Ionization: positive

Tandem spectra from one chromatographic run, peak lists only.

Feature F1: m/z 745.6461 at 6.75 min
peak_mz|Rel. Int.
110.071|50
129.099|86
138.054|62
146.085|52
187.107|47
218.153|100
220.094|55
224.040|53
234.041|53
255.158|50
261.070|47
274.098|53
306.675|55
373.169|48
391.169|58
392.872|53
395.989|53
430.394|48
452.078|53
493.581|55
497.370|52
540.904|48
544.223|50
559.750|58
605.128|50
620.746|50
631.117|59
647.104|52
648.078|50
658.931|61
669.994|64
682.286|52
696.454|59
728.165|50
741.419|55
745.643|53

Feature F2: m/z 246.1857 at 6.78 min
peak_mz|Rel. Int.
85.029|100
86.030|4
130.066|4
144.103|6
187.097|43
193.005|4

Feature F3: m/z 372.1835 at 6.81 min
peak_mz|Rel. Int.
84.041|45
104.043|25
121.077|63
128.098|27
132.107|23
140.072|23
168.081|24
179.050|25
180.086|23
186.095|29
195.096|40
197.048|24
199.056|23
205.922|24
209.091|45
213.123|37
224.082|29
228.101|26
229.107|24
234.121|23
245.065|27
245.269|23
260.057|24
260.089|23
261.142|30
266.908|31
271.063|23
279.108|24
283.030|24
299.035|24
319.128|25
329.888|23
348.100|24
352.242|25
354.149|100
355.167|25

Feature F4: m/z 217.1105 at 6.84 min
peak_mz|Rel. Int.
88.972|16
91.055|18
100.966|16
107.053|21
110.914|21
116.069|18
116.953|18
116.969|19
118.091|18
121.027|17
128.063|17
132.997|20
133.009|18
133.952|19
134.976|20
143.078|18
144.080|100
144.113|21
144.959|19
145.087|39
151.989|16
158.975|18
163.970|18
165.035|32
176.985|75
177.012|16
177.028|25
177.991|20
190.967|19
191.077|18
193.998|20
194.096|24
194.991|37
195.999|24
198.182|17
205.084|24

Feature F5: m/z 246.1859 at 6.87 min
peak_mz|Rel. Int.
85.029|100
86.032|8
144.100|7
187.097|39

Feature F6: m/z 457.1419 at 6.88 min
peak_mz|Rel. Int.
98.977|8
98.984|13
99.045|15
112.073|8
145.074|11
154.051|7
163.089|7
172.088|25
197.025|8
201.092|8
204.101|8
212.998|9
216.083|11
222.083|7
224.118|13
228.050|8
229.077|13
243.089|40
244.098|8
245.072|7
289.125|7
323.115|11
334.090|12
335.223|8
341.136|15
344.053|8
359.122|11
359.136|17
360.137|15
372.652|9
396.101|8
411.155|8
414.123|12
439.107|100
440.115|10
457.146|22

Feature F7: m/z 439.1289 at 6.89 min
peak_mz|Rel. Int.
85.088|42
91.055|56
93.055|38
98.986|47
174.079|40
184.081|48
186.101|47
198.067|65
200.087|38
200.140|45
207.095|38
214.098|64
223.081|38
240.946|39
243.090|84
245.089|38
250.077|42
250.126|38
270.121|38
288.090|47
292.100|38
295.101|39
308.143|39
329.932|39
352.897|39
365.854|47
369.297|49
376.076|39
379.176|42
380.674|40
396.096|100
396.260|68
419.071|40
421.083|64
434.344|38
437.143|44

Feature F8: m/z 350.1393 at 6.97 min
peak_mz|Rel. Int.
79.054|5
91.054|7
106.065|100
107.068|8
114.002|11
114.037|12
117.057|3
118.066|12
121.010|5
146.061|4
160.042|30
164.052|12
165.068|4
174.055|41
174.075|4
192.048|52
192.065|10
193.051|12
211.071|10
215.049|4
215.052|4
218.028|5
259.087|4
305.095|5

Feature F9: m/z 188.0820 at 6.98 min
peak_mz|Rel. Int.
74.894|8
77.028|8
88.000|8
89.041|19
90.042|19
91.964|9
111.041|21
115.055|14
115.112|18
118.968|21
122.837|10
127.112|19
141.067|16
142.066|100
143.078|13
146.999|10
147.096|8
159.966|16
160.001|8
165.033|27
166.037|18
166.819|8
170.059|87
170.079|8
171.057|14
172.996|6
182.993|17
186.001|6
186.112|23

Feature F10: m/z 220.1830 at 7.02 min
peak_mz|Rel. Int.
90.047|11
91.055|12
93.033|13
95.094|25
105.070|12
108.957|9
112.074|9
115.058|11
115.981|11
116.946|11
116.966|11
118.041|12
118.942|21
119.086|11
130.978|10
132.997|10
133.067|12
133.101|13
133.993|13
136.954|13
143.058|9
143.083|15
153.002|11
153.095|12
153.958|11
159.083|9
159.963|9
161.099|100
161.110|26
163.038|30
167.094|14
176.988|19
181.963|10
190.921|9
191.041|10
206.978|12

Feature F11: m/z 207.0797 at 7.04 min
peak_mz|Rel. Int.
95.083|22
104.055|24
115.047|19
118.071|22
125.000|22
127.114|16
131.952|25
136.956|18
140.011|25
149.065|100
153.975|10
154.070|22
156.074|18
163.012|23
165.003|17
165.031|58
185.993|21
188.047|18
193.206|10
199.108|18

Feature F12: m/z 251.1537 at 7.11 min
peak_mz|Rel. Int.
84.044|19
103.054|4
105.070|100
106.074|8
122.096|29
122.107|4
123.101|3
125.001|4
130.050|9
147.091|4
193.087|6
205.134|11
206.143|3
212.951|3
234.114|43
234.137|4
235.118|11

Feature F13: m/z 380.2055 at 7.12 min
peak_mz|Rel. Int.
84.049|24
103.054|39
120.079|63
122.056|29
129.099|25
145.022|26
146.072|27
151.054|23
154.135|23
158.088|24
166.086|59
170.013|23
170.081|26
173.107|23
173.128|41
176.068|24
189.108|35
192.052|26
198.064|23
198.088|31
234.110|100
250.087|40
251.084|29
251.140|65
258.113|26
268.134|31
272.855|23
274.151|23
288.693|26
302.931|23
348.120|23
358.084|27
361.126|27
361.193|55
362.075|25
363.122|27

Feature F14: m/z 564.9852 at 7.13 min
peak_mz|Rel. Int.
86.096|35
86.105|21
110.072|54
127.054|19
143.117|49
145.058|21
157.134|18
170.092|16
171.113|11
185.130|25
189.090|27
198.087|73
207.120|19
209.104|13
216.099|100
217.082|27
217.101|11
217.108|12
235.118|71
250.127|14
272.159|16
272.168|12
284.161|13
301.189|54
329.183|51
330.168|12
336.157|14
370.191|13
386.200|15
387.185|14
426.203|11
439.714|16
471.292|12
492.921|15
558.615|29
558.954|14

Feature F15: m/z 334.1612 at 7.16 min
peak_mz|Rel. Int.
84.044|7
91.054|6
99.047|3
115.049|7
118.066|12
122.055|4
130.051|5
132.083|16
143.080|16
144.085|12
145.053|3
145.083|8
146.057|16
147.058|4
149.025|4
159.092|11
170.058|11
172.146|4
184.090|7
188.070|100
188.092|7
188.103|3
189.020|3
189.079|6
195.053|5
201.088|7
205.096|20
206.096|4
225.103|10
226.094|6
233.078|5
271.106|4
272.100|3
275.099|6
285.123|4
301.956|4

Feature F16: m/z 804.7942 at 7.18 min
peak_mz|Rel. Int.
110.071|38
129.104|74
155.082|19
159.076|19
183.075|100
185.092|32
186.088|57
186.125|22
187.071|19
195.042|21
201.085|41
212.066|24
216.134|31
229.094|29
246.111|20
270.108|34
273.119|20
274.101|47
283.102|22
313.113|25
313.187|81
314.188|19
315.131|30
362.208|71
366.140|17
384.152|19
412.144|23
429.171|40
475.289|17
495.181|19
524.264|18
530.223|23
562.312|18
610.284|23
699.383|30
748.412|19

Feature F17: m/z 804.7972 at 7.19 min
peak_mz|Rel. Int.
84.083|20
110.069|45
129.104|68
141.064|20
183.077|43
185.096|19
186.087|90
201.087|41
215.139|26
216.097|19
216.130|35
225.097|29
229.094|31
255.111|21
270.114|19
283.107|30
284.112|23
284.162|22
311.168|18
313.189|53
315.130|24
362.203|100
366.137|21
366.155|23
367.130|27
384.145|21
412.149|31
412.257|38
429.180|19
495.178|21
512.215|31
513.206|21
523.260|25
699.379|26
700.377|36
804.794|29

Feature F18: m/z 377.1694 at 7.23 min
peak_mz|Rel. Int.
99.045|4
110.072|4
117.052|4
157.078|4
170.073|9
172.088|73
172.111|3
173.092|11
173.104|4
198.067|21
198.080|3
199.074|3
200.085|8
216.078|32
216.101|4
217.079|6
235.119|4
243.088|100
243.123|5
244.093|10
244.109|4
341.129|3
359.135|10

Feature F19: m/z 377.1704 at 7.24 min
peak_mz|Rel. Int.
99.044|3
110.070|7
145.076|11
157.062|10
157.074|4
170.067|6
171.149|4
172.086|57
173.092|8
186.102|3
197.132|3
198.065|24
198.084|3
200.081|8
203.132|3
214.134|4
216.075|26
217.081|3
228.104|3
229.084|3
235.117|7
243.088|100
243.113|5
243.116|9
243.121|6
244.077|5
244.097|9
258.082|3
294.963|4
334.140|5
359.139|4
359.146|5

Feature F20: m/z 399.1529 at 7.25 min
peak_mz|Rel. Int.
86.096|52
87.091|56
89.057|60
103.054|66
114.054|54
133.088|90
155.014|74
155.978|60
168.083|62
169.060|58
175.086|60
175.101|64
177.051|66
182.080|100
191.096|64
199.162|62
201.072|54
204.077|66
208.109|56
210.988|56
211.092|62
221.154|54
224.988|70
237.100|54
251.095|62
251.933|56
254.146|64
266.035|54
291.041|72
309.020|64
318.920|68
339.209|56
344.147|60
346.189|56
353.119|84
361.979|74

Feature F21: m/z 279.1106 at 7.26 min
peak_mz|Rel. Int.
81.037|14
98.975|15
103.054|14
118.944|22
121.030|21
130.978|13
135.946|21
135.965|14
136.953|53
141.067|17
142.063|13
144.957|14
149.019|75
149.028|63
150.033|22
153.957|51
171.037|43
176.984|100
177.016|14
177.983|47
177.997|14
178.996|22
180.981|23
183.036|17
194.998|19
198.135|13
200.000|17
201.053|15
202.999|28
205.014|36
219.057|97
221.011|20
234.156|14
238.049|24
243.106|14
251.180|16

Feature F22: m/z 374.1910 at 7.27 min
peak_mz|Rel. Int.
98.060|31
118.059|16
128.061|17
128.070|16
141.072|16
151.073|16
163.052|20
164.123|20
170.113|21
179.069|35
180.085|93
186.091|49
187.118|19
199.125|16
208.065|17
209.075|17
210.087|25
213.106|16
215.126|21
225.105|16
225.130|28
226.089|20
226.110|17
227.115|26
228.104|78
235.129|17
237.133|19
243.089|100
243.116|26
267.015|17
281.109|17
291.695|22
313.116|21
355.147|16
361.164|17
374.188|33

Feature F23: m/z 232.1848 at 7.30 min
peak_mz|Rel. Int.
89.942|4
90.043|8
91.056|10
91.069|4
111.083|4
113.964|4
115.054|10
116.004|4
116.060|5
117.080|4
118.044|3
128.091|4
129.058|4
129.069|16
129.101|3
130.076|8
131.077|5
132.054|4
148.014|3
158.075|13
160.112|4
170.095|4
172.099|6
172.108|3
173.097|100
174.121|5
192.001|4
192.980|4
199.097|3
201.068|4
212.951|3
216.027|4
216.964|4
232.188|4

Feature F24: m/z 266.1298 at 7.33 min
peak_mz|Rel. Int.
81.045|13
92.052|20
108.082|14
117.958|13
119.062|20
120.079|15
130.050|21
130.079|11
133.062|13
135.056|25
136.063|24
137.069|100
137.088|25
138.042|11
145.952|14
147.087|23
151.037|12
159.042|12
162.119|17
167.003|13
175.087|31
176.088|16
176.986|18
177.000|12
187.084|17
187.109|12
197.128|13
200.086|12
201.035|12
201.068|16
203.079|38
203.135|11
231.074|13
237.075|12
243.969|12
247.066|11

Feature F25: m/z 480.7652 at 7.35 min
peak_mz|Rel. Int.
101.065|16
102.053|28
129.065|14
130.063|18
140.080|18
147.078|100
150.986|14
159.060|14
173.095|25
173.996|14
186.087|17
190.012|14
198.167|18
203.030|16
211.108|16
211.934|16
221.012|14
234.105|18
240.113|15
241.065|14
257.091|14
258.115|16
268.134|16
270.116|14
280.043|18
297.070|31
342.068|16
342.096|14
351.151|23
361.149|18
371.199|32
385.185|16
394.081|14
407.696|15
425.088|23
447.109|14

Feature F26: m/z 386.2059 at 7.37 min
peak_mz|Rel. Int.
84.043|25
92.048|46
98.063|33
105.035|27
107.048|31
117.052|33
118.051|30
119.066|28
120.080|71
135.054|30
141.994|33
155.065|26
156.139|36
165.066|27
166.023|36
167.072|31
183.084|29
194.118|25
197.920|31
208.056|34
209.073|43
210.093|62
224.102|27
228.084|27
237.957|28
238.087|71
240.112|100
255.143|26
256.110|27
267.994|33
294.202|27
315.061|40
315.172|28
321.822|27
325.054|26
384.164|28

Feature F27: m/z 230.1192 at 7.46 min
peak_mz|Rel. Int.
84.045|21
106.001|25
115.057|44
115.963|41
116.072|25
128.042|28
128.075|24
129.066|25
129.079|23
130.081|22
130.981|23
131.971|23
132.103|25
132.960|17
141.066|59
141.080|25
142.071|18
143.074|25
144.074|29
149.059|19
151.077|21
154.064|20
154.945|20
155.052|25
157.075|27
158.084|29
159.098|25
160.056|22
167.064|25
168.068|41
172.994|23
173.094|87
182.140|23
211.112|22
226.149|31
230.117|100

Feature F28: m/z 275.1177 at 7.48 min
peak_mz|Rel. Int.
80.944|17
96.044|16
103.086|12
115.955|14
118.048|19
130.067|12
130.084|17
131.071|12
137.953|13
145.068|16
148.996|39
149.957|16
151.961|16
154.959|13
156.091|25
159.091|42
162.072|19
174.984|27
175.981|16
176.971|37
176.985|100
177.003|26
178.999|18
181.000|15
184.077|23
202.091|16
208.136|15
212.063|16
214.144|16
221.012|13
221.903|17
222.118|12
234.018|14
234.963|15
235.038|12
236.021|32

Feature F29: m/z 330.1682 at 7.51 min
peak_mz|Rel. Int.
77.040|32
90.903|29
98.987|28
108.044|29
109.055|30
110.067|28
116.055|27
130.051|29
147.006|23
153.105|45
158.944|28
167.092|28
168.069|30
186.936|22
191.018|22
194.937|28
197.094|25
204.944|34
208.971|22
210.086|54
210.926|27
211.130|24
213.895|23
227.085|25
235.141|32
236.086|24
237.098|26
240.054|24
266.993|25
271.169|26
287.973|30
311.209|22
313.034|100
313.050|44
317.181|26
321.001|31

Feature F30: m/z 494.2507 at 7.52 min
peak_mz|Rel. Int.
116.016|52
120.072|15
129.066|18
144.011|22
144.020|27
147.071|17
151.112|42
162.022|72
162.049|16
167.111|16
169.124|25
169.133|22
177.032|14
187.068|13
193.148|15
194.908|15
196.941|16
217.890|14
237.082|15
262.149|39
320.985|14
345.008|14
348.150|90
360.902|14
365.174|100
373.167|16
385.236|14
391.796|14
419.183|32
419.196|31
435.053|14
450.071|18
471.709|16
478.144|14
478.821|16
492.385|21
